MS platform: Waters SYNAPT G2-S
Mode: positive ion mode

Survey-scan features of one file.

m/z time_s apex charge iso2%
262.859 30 2.6e2 - -
332.096 46 1.5e3 - -
210.076 51 1.6e3 - -
114.055 51 1.6e3 - -
242.101 51 1.6e3 - -
188.092 51 1.5e3 - -
211.144 51 1.4e3 - -
253.079 51 1.3e3 - -
154.086 51 1.3e3 - -
176.129 51 1.2e3 - -
155.045 51 1.1e3 - -
186.076 51 1.1e3 - -
200.128 51 1.1e3 - -
114.091 51 8.1e2 - -
168.113 51 7.5e2 - -
262.888 54 1.5e3 - -
173.056 54 1.1e3 - -
284.075 54 9.9e2 - -
404.997 59 1.7e3 - -
349.139 59 1.1e3 - -
451.008 59 9.5e2 - -
223.938 59 8.5e2 - -
299.932 59 8.5e2 - -
261.988 59 7.4e2 - -
205.097 59 4.8e2 - -
353.084 59 4.3e2 - -
155.951 59 3.7e2 - -
173.961 62 1.5e3 - -
230.081 62 9.7e2 - -
229.097 62 8.7e2 - -
131.951 62 7.4e2 - -
350.124 62 7.4e2 - -
332.113 62 7.2e2 - -
186.991 62 7.0e2 - -
145.966 62 5.9e2 - -
111.008 62 5.0e2 - -
236.017 66 1.7e3 - -
181.097 66 1.7e3 - -
168.029 66 1.6e3 - -
197.005 66 1.4e3 - -
170.042 66 9.5e2 - -
124.991 66 9.4e2 - -
194.960 66 9.2e2 - -
163.087 66 6.6e2 - -
313.082 66 6.0e2 - -
193.931 66 5.3e2 - -
325.053 71 1.6e3 - -
303.070 71 1.3e3 - -
211.107 71 1.3e3 - -
269.111 71 1.3e3 - -
184.097 71 1.2e3 - -
275.123 71 9.7e2 - -
261.093 71 7.0e2 - -
177.958 71 4.1e2 - -
367.063 74 1.1e3 - -
270.109 74 1.0e3 - -
267.078 74 8.0e2 - -
141.959 74 6.7e2 - -
304.080 74 2.7e2 - -
311.123 79 1.3e3 - -
253.116 79 1.3e3 - -
222.038 79 1.1e3 - -
182.045 79 9.9e2 - -
281.074 79 9.6e2 - -
366.177 79 7.4e2 - -
142.123 79 5.8e2 - -
260.058 82 1.7e3 - -
326.087 82 1.1e3 - -
185.043 82 9.5e2 - -
202.086 82 6.7e2 - -
243.056 82 5.3e2 - -
125.986 82 5.2e2 - -
110.009 82 4.0e2 - -
179.056 82 3.9e2 - -
115.966 82 3.2e2 - -
111.044 82 2.9e2 - -
195.076 87 1.2e3 - -
303.986 87 5.6e2 - -
237.019 87 5.4e2 - -
274.165 87 5.4e2 - -
143.002 87 4.5e2 - -
153.911 87 4.0e2 - -
139.988 87 3.6e2 - -
147.077 87 2.3e2 - -
195.912 90 1.6e3 - -
148.040 90 1.5e3 - -
252.108 90 9.8e2 - -
136.049 90 8.2e2 - -
242.012 90 7.5e2 - -
140.083 90 6.9e2 - -
186.056 90 6.4e2 - -
341.049 90 5.7e2 - -
144.993 90 5.4e2 - -
218.928 90 4.2e2 - -
112.956 90 3.2e2 - -
112.076 94 1.7e3 - -
167.032 94 1.6e3 - -
151.922 94 7.2e2 - -
190.933 94 6.1e2 - -
159.957 94 6.1e2 - -
